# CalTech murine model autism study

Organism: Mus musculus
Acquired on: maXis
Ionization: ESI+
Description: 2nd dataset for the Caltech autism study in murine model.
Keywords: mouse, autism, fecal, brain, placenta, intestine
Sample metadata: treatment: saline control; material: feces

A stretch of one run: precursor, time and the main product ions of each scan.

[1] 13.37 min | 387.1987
136.1214:7 166.9899:6 169.0852:6 173.0323:5 198.9919:5 211.1413:5 217.0576:7 251.1098:8 286.0612:10 299.1499:6 309.3070:7 310.2527:4 339.3545:5 341.1941:27 366.1784:12 375.2497:7 385.1893:5 385.2600:50 387.2005:100

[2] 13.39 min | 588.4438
150.1292:6 164.9206:7 177.0528:21 178.0523:11 264.2635:6 294.1101:8 307.1163:10 308.1285:24 309.1350:7 377.1946:10 390.2130:8 432.2504:8 490.4505:10 502.3373:13 569.4894:9 574.4356:11 576.4443:8 585.3437:8 585.4902:10 586.5063:8 586.5557:8 588.4425:100

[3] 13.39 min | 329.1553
110.0308:13 115.9651:6 165.0888:7 185.2049:7 234.8994:10 235.1697:7 235.8937:8 239.2345:8 258.2687:10 258.8900:8 262.8908:7 263.2399:14 265.8827:9 281.8982:6 283.1509:17 283.2120:8 283.8497:7 283.8984:7 284.8231:10 285.8903:7 286.9011:13 329.1592:100

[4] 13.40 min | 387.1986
126.9916:7 149.0250:5 177.0848:7 196.0258:5 213.1957:10 252.2502:5 271.9063:5 303.3639:5 310.2781:5 339.2258:6 339.3093:8 339.3409:4 341.1958:14 342.1060:4 349.2612:4 385.1711:6 385.2560:45 385.2922:6 385.3549:5 387.1962:100

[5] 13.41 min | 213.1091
86.1003:8 130.0892:24 167.0488:7 170.9361:12 175.0509:7 182.0630:9 213.1078:100

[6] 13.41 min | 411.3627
97.0627:10 109.0652:12 119.0846:15 161.1305:10 191.0617:11 192.1838:13 201.1710:13 203.1783:10 205.1882:12 234.9943:11 282.1344:11 304.1338:10 349.7045:13 353.1802:10 380.7758:13 387.9972:19 394.2500:18 409.2069:11 409.2924:11 409.3189:12 409.3837:24 411.3652:100

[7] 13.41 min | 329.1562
163.1384:10 199.1042:15 207.1223:9 230.8858:11 239.2368:10 245.8762:14 248.9026:9 258.8629:13 258.8847:7 261.1479:7 263.8902:13 264.8970:13 266.9433:12 270.2735:12 281.0540:12 282.9031:8 283.1455:31 313.2734:10 326.9669:8 327.1779:13 327.2103:8 329.1550:100

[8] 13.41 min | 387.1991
95.0161:6 109.0620:7 176.1499:5 178.9665:5 185.0935:6 223.0595:4 233.1840:5 245.0794:4 247.1418:4 269.0782:4 279.1129:8 283.1492:4 314.7608:5 320.9214:4 324.3351:5 327.0971:5 333.1398:5 341.1881:17 367.3294:4 385.2526:31 385.3011:14 387.1985:100

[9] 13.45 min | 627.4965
117.0922:7 123.1173:4 132.0170:3 138.1295:3 146.1167:5 201.1219:4 217.1337:4 228.1367:4 233.1822:7 267.1261:3 287.1825:4 314.2242:3 316.1997:4 347.2563:6 394.2469:3 486.2729:4 611.5030:5 624.4660:7 625.2911:10 625.3835:6 625.4893:14 627.4966:100

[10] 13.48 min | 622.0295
87.0448:25 161.1313:11 245.9354:10 257.1602:9 290.9346:10 319.2283:8 393.9698:13 452.3968:8 497.3104:10 498.3204:7 573.3521:14 601.4535:12 618.3842:8 618.5082:19 619.3723:65 619.4531:8 619.5032:17 620.3280:16 620.3647:16 620.4210:8 620.4516:11 622.0338:100

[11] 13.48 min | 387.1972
90.9768:5 115.9637:7 135.0793:5 162.9087:5 177.1066:4 191.1060:4 209.1475:7 216.8942:4 231.1952:5 240.2640:5 261.1460:5 270.1426:5 295.1993:3 298.3073:4 322.3268:3 332.9246:5 339.3413:6 341.1905:16 370.1675:4 383.9391:4 385.2542:29 387.1982:100

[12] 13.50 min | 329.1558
147.1172:12 149.1330:9 151.0844:14 171.0929:6 186.0426:11 192.8746:6 193.1244:6 204.8679:7 212.8786:8 214.8806:12 235.8815:15 255.9012:9 264.8913:8 282.2838:7 283.1268:9 283.8960:11 285.1661:7 301.1656:9 313.2275:13 327.1595:6 327.2529:9 329.1584:100

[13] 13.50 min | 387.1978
168.0758:8 283.1429:8 299.1292:7 319.1679:8 337.2283:11 339.2900:4 339.3439:9 340.3463:9 341.2021:6 385.1464:8 385.2194:24 385.2562:53 385.2831:42 385.3757:7 387.1971:100

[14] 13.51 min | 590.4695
121.1080:3 174.0895:3 202.1306:4 308.1256:3 310.3070:3 348.2068:4 348.2470:5 350.1709:3 364.1971:3 570.4962:3 574.4361:3 575.4241:4 576.4371:16 577.4476:5 587.5065:29 587.5455:21 588.3639:3 588.4378:10 588.5079:17 588.5479:10 588.8967:4 590.4724:100

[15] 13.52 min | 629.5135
81.0674:10 87.0424:14 172.0748:9 173.0810:11 174.0877:12 186.0893:7 187.1019:14 191.1040:8 201.1139:79 202.1219:20 203.1127:8 216.1385:100 217.1457:55 218.1474:11 310.1414:11 347.2499:12 366.2008:9 367.2025:8 566.4962:9 626.4608:40 627.4862:85 629.5181:75

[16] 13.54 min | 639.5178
87.0449:4 95.0856:3 173.0759:3 215.1696:2 216.1391:3 258.1635:4 269.1913:2 322.1426:2 353.2719:3 357.2838:8 358.2799:4 380.2522:4 417.2430:2 445.3919:2 579.5253:3 591.4932:3 618.4858:5 619.4879:2 637.4863:6 637.5707:4 637.9287:5 639.5165:100

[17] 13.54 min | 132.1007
83.9963:11 86.0970:100 92.8947:10 97.0115:49 107.0088:26 109.0127:12 110.0174:9 111.0230:14 115.9617:9 116.9715:17 118.9664:9 120.0217:17 121.9660:10 132.1022:41

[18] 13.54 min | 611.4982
87.0441:6 111.0429:3 139.0252:3 204.1028:3 263.1558:4 281.1899:3 285.2530:6 295.2206:4 310.2800:3 331.2233:4 370.2366:4 560.5808:3 591.7960:4 608.4233:4 608.4532:4 608.7238:5 608.9220:4 609.3371:3 609.4094:10 609.4853:66 609.5478:3 611.4996:100

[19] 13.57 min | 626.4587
81.0704:4 151.0726:5 172.0778:9 173.0837:4 188.1062:3 191.1074:7 201.1143:68 202.1207:18 204.1875:4 216.0715:4 216.1375:100 217.1434:41 310.1500:4 311.1497:4 317.2105:5 319.2249:3 366.2104:4 409.3095:12 623.0128:5 623.4434:4 624.4768:3 626.4556:33

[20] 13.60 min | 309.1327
80.9467:8 110.1046:7 133.1024:8 135.1113:9 154.9806:7 219.0599:10 264.1281:7 264.8967:4 268.2423:5 268.3082:6 297.1318:5 307.1065:8 307.1362:15 307.1824:11 307.2677:12 309.1288:100

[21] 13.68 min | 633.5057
87.0422:4 109.1007:3 139.9968:4 200.1192:3 201.1198:3 204.0165:7 264.2692:3 287.1849:3 335.1499:3 353.2275:3 370.2892:3 377.2719:14 506.3593:3 511.3367:6 529.3333:3 586.5026:3 604.4700:3 616.4603:4 630.5321:5 631.4009:14 631.5251:4 633.5035:100

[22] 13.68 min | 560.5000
83.0867:7 99.0820:5 133.0990:4 161.1324:4 197.1512:3 252.1247:3 263.2334:6 264.2619:4 268.2563:3 282.2802:5 292.1605:4 327.3414:5 439.3470:3 499.3796:4 515.3140:8 543.5039:3 546.5153:8 547.4279:4 547.5259:4 557.3927:6 558.4510:9 560.5056:100

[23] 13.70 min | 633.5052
87.0452:11 173.1197:3 175.1307:6 200.1200:3 204.0175:4 206.0203:3 217.0331:4 227.0281:2 337.2018:3 377.2636:26 421.2656:3 448.2978:3 513.3358:3 611.9669:3 616.4693:4 630.5179:5 630.5428:5 631.2804:3 631.3990:7 631.4664:6 631.5046:7 633.5084:100

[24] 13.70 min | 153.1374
134.0586:5 135.0914:4 151.1075:6 153.1377:100

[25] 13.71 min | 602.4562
293.1451:5 307.1221:3 308.1608:4 320.1475:3 321.1366:19 322.1431:18 323.1466:4 324.1577:4 348.1566:5 404.2257:7 460.2887:4 502.3270:3 516.3481:3 517.3453:5 572.4128:9 573.4113:5 586.4255:3 599.4591:6 599.5125:5 600.4395:5 600.4841:3 602.4597:100

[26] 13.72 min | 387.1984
83.0210:8 109.0679:6 170.9900:7 217.0099:7 220.8570:4 231.0544:10 303.1326:6 338.3497:5 339.3430:6 341.1430:5 343.1922:7 363.9763:6 364.2445:7 364.7485:11 367.4022:9 372.2982:6 381.9704:7 385.1552:7 385.2232:8 385.2620:52 385.3494:6 387.1970:100

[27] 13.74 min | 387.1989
115.9589:6 149.1346:3 176.9873:3 178.1670:3 191.7805:5 192.9928:4 238.1198:3 242.8362:4 254.9543:4 283.1407:3 283.1850:6 284.1324:3 285.2214:3 298.1804:5 338.3448:3 341.1935:10 347.9595:5 361.1603:3 379.2766:5 385.2538:36 385.3058:14 387.2017:100

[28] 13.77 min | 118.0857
94.9358:5 118.0874:100

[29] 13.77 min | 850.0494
80.9493:4 87.0427:6 118.0941:4 175.1323:4 179.1392:4 299.9317:6 410.3942:4 451.9475:6 583.9799:7 675.9875:11 736.5411:6 763.5293:5 789.5812:4 805.5244:6 807.8868:7 807.9957:100 808.9958:19 810.0425:5 847.0922:5 847.5841:77 848.5125:5 850.0563:39

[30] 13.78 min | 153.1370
110.0750:13 111.0920:8 112.0681:6 135.0655:11 153.1382:100

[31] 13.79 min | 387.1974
95.0836:9 97.1029:7 111.1171:8 139.0927:5 140.9838:7 163.0109:6 165.1613:4 182.0578:5 205.1888:5 209.0643:8 222.2256:6 283.1570:8 308.3255:5 313.2757:6 320.2057:7 329.1350:5 339.3395:8 341.1950:21 385.1872:14 385.2550:74 385.2983:12 387.1996:100

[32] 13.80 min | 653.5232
87.0383:2 161.0927:6 162.1318:2 175.1353:7 186.1223:3 197.0935:3 215.1483:3 232.9419:2 266.1508:3 276.2053:3 280.2642:3 282.2107:2 445.7882:3 569.5067:3 575.8842:3 586.5265:3 635.4706:3 637.5041:3 650.4254:9 650.5334:3 651.4383:5 653.5278:100

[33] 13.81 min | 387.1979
121.9572:5 123.1155:6 181.9283:5 191.1759:6 193.1445:6 204.9814:6 218.9219:7 225.1759:5 233.0065:7 268.9348:7 272.1295:5 282.1737:6 304.9751:6 307.1807:5 315.3179:9 323.2288:6 339.3395:5 341.1943:6 385.2542:52 385.2889:17 385.3979:5 387.1967:100

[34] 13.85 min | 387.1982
104.0577:7 109.0972:4 121.1021:5 135.1151:6 151.1467:4 185.0942:10 211.1700:5 219.2115:4 253.1334:4 275.2692:8 313.1614:6 329.2413:4 339.3202:5 341.1731:3 341.1925:4 346.9667:6 362.8644:4 370.3138:4 385.2577:42 385.2919:10 385.3907:12 387.1996:100

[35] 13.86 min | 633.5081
97.1051:1 149.0929:2 174.0672:1 189.1575:1 202.1216:1 262.2728:1 263.2335:2 308.1298:1 377.2645:13 378.2708:4 425.3944:1 585.4839:1 590.4502:1 615.4590:1 630.4700:2 630.5148:4 630.5750:1 631.3212:1 631.4073:3 631.5034:5 631.7336:2 633.5078:100

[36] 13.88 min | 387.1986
109.0896:3 126.9021:5 169.0532:3 214.1438:4 217.2008:5 221.2218:3 315.2987:5 341.1892:30 351.3179:3 371.1447:4 385.2559:29 385.2952:15 385.3809:4 387.2012:100

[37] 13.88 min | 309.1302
127.1093:9 143.0863:13 147.9655:10 205.0768:7 269.1340:5 286.9529:9 292.0376:6 309.1319:100

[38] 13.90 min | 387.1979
128.1130:3 177.1628:7 179.0388:4 183.1631:4 207.1357:4 207.2133:3 216.9238:4 217.0647:4 263.1779:5 269.2461:4 273.2454:4 283.1516:5 295.1801:4 321.1826:3 340.2430:2 342.2020:6 385.2588:32 385.3839:4 387.1975:100

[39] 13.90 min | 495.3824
172.0725:7 187.0372:5 190.1642:5 221.1341:6 239.2531:5 258.0704:4 272.2928:5 285.8205:6 295.1729:4 309.3483:6 309.8247:6 313.2763:5 357.1718:7 357.9339:5 388.9432:8 444.8032:6 453.3250:12 475.4071:6 477.2051:5 493.2137:10 493.5627:8 495.3801:100

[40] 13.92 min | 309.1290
80.9507:10 82.9445:9 83.0850:18 121.9725:12 123.0733:10 142.1252:10 159.0119:7 171.9773:8 197.0318:6 199.1011:8 270.2582:6 272.9516:7 285.0966:6 285.9637:5 307.1530:19 309.1285:100

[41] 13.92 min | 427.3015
80.9486:8 107.0829:6 109.1038:6 111.1141:5 135.1173:8 139.9983:5 164.1044:6 165.0424:6 165.0874:11 166.0739:7 166.0917:6 179.0987:8 233.1519:7 289.2070:7 334.9142:9 344.1325:6 402.9879:6 424.3247:6 425.1529:6 425.2123:12 425.2954:16 427.3035:100

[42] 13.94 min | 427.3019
132.8664:5 133.9768:6 151.0538:5 151.1320:6 164.9300:8 165.0871:14 166.0834:7 171.0758:5 205.1232:4 219.1416:4 233.1413:7 241.2001:7 364.3909:7 373.3100:5 385.2447:7 385.3888:8 387.3286:5 393.8498:5 424.4500:7 425.2226:13 425.2873:8 427.3039:100

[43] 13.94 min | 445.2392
137.1262:6 165.0542:6 184.0684:7 211.1756:6 249.2457:7 277.0237:6 288.1580:7 289.2903:7 290.2820:6 304.8383:10 349.8427:11 353.2217:6 377.0172:7 398.2715:8 399.2275:18 415.2453:6 419.9711:6 427.1867:7 442.3180:7 443.2417:10 443.3285:12 445.2394:100

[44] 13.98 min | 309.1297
80.9471:5 81.0732:6 82.9443:9 109.0622:11 240.9724:9 307.1984:14 309.1276:100

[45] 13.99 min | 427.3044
95.0464:5 95.0862:4 109.1037:6 111.1202:4 123.1157:6 128.0609:5 147.0758:4 165.0940:17 167.0266:7 185.0963:4 191.1061:7 204.0737:5 237.1017:4 353.1781:4 362.9096:5 367.1816:4 379.9727:5 394.2400:5 397.4288:4 424.4437:6 425.2152:21 427.3003:100

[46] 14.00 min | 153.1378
109.9755:4 153.1379:100

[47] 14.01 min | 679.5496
81.0313:6 87.0448:5 146.1127:3 157.1207:3 175.1319:3 197.2267:3 215.1423:4 305.8605:3 325.2225:3 400.9677:3 487.3241:4 516.3552:4 583.9255:3 631.3945:3 645.4300:3 660.9366:3 671.4518:3 675.9626:3 676.4260:3 677.4080:32 677.5464:3 679.5479:100

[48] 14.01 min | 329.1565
80.9460:4 90.9763:8 190.8992:4 206.8585:2 232.0225:4 244.8819:6 263.8872:4 264.8835:5 272.9579:3 283.1540:8 283.8865:5 286.9092:4 287.9163:4 288.9069:3 294.2385:7 310.3145:4 312.2750:4 327.2192:8 329.1547:100

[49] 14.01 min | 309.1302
90.9758:11 125.1345:14 139.1110:11 253.1996:5 268.3033:18 268.9975:9 289.1641:16 307.1818:9 307.3054:15 309.1309:100

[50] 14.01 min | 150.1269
122.0918:3 150.1265:100

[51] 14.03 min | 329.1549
80.9463:5 90.9584:8 90.9775:10 115.9635:11 117.0355:10 122.9813:6 150.0529:10 161.0925:7 194.8739:9 214.1488:9 225.1045:6 225.8791:5 245.8804:5 252.9068:6 263.8706:12 279.9088:8 285.9108:9 297.2383:8 305.9675:6 327.1906:7 327.2347:8 329.1591:100

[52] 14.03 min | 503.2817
123.0342:4 139.9588:4 168.0803:4 179.0632:4 193.1207:4 237.2219:5 252.9754:5 272.0388:5 320.2665:5 333.1181:6 339.1672:4 399.2429:5 413.2534:5 418.9884:8 457.2833:9 470.9811:4 478.8262:7 499.9549:4 501.3354:11 501.4286:7 501.4792:4 503.2814:100

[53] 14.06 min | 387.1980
144.0793:7 177.0009:7 177.1835:8 216.9221:7 236.2539:7 242.1362:8 245.2345:8 249.9095:4 269.2162:4 284.1514:6 296.1924:4 325.1287:7 341.1908:11 342.1997:7 345.7336:5 385.0976:11 385.1639:6 385.2122:8 385.2584:54 385.3738:6 387.1983:100

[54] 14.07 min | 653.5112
109.1001:2 175.1348:2 203.0034:3 266.2828:2 274.2086:3 293.1652:3 327.2925:2 337.1263:3 343.2376:3 344.2279:2 351.1789:2 390.2451:2 569.5221:2 571.2372:2 581.3798:2 615.5356:3 650.4108:3 650.5496:3 651.4340:2 651.5104:2 651.9553:2 653.5107:100

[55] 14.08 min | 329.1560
90.9738:10 148.0807:13 159.9663:7 204.8920:12 207.7861:9 230.8923:17 234.8556:10 235.8988:7 240.8587:7 242.8746:9 260.8814:14 263.8921:9 264.8877:8 269.9945:8 281.9040:17 283.1538:7 286.9037:10 286.9893:8 327.1319:16 327.1723:29 327.2106:8 329.1535:100

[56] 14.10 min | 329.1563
80.9445:6 81.0695:9 118.9635:8 128.9635:8 134.9987:7 167.1042:6 173.1316:7 225.1220:6 235.8895:10 240.2743:7 245.8830:7 253.2719:8 263.8874:12 281.9020:10 282.8247:6 283.1525:6 283.9005:6 305.9644:7 327.2184:11 327.2566:17 327.2918:18 329.1552:100

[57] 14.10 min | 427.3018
92.9833:8 132.9859:5 133.1063:8 134.9991:7 135.0746:7 151.1442:5 162.0362:9 165.0851:10 217.1627:5 279.1531:7 301.1842:6 303.1480:6 303.2257:10 313.2778:7 315.9775:6 325.1621:6 355.2012:6 423.1859:7 424.4599:6 425.1479:7 425.2884:8 427.3046:100

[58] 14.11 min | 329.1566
90.9759:17 110.0570:6 157.0929:7 159.0424:7 162.9067:6 212.0936:6 217.8846:7 222.8539:8 224.8572:6 238.9119:7 240.8585:5 247.0948:10 263.8878:27 272.2687:5 281.8954:6 286.9048:7 287.3038:8 288.0798:7 289.1330:7 327.0857:10 327.2444:10 329.1572:100

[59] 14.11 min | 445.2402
135.0013:5 135.1148:5 178.0866:4 203.0053:3 224.9700:4 272.1195:3 276.9534:4 299.1501:3 307.9076:3 353.2223:5 357.1900:3 357.2760:4 383.1214:3 398.9078:4 399.2148:5 400.2389:14 401.2426:4 405.3777:4 427.3478:3 443.2964:17 443.3266:12 445.2422:100

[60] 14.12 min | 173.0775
133.9269:10 150.0171:7 173.0772:100
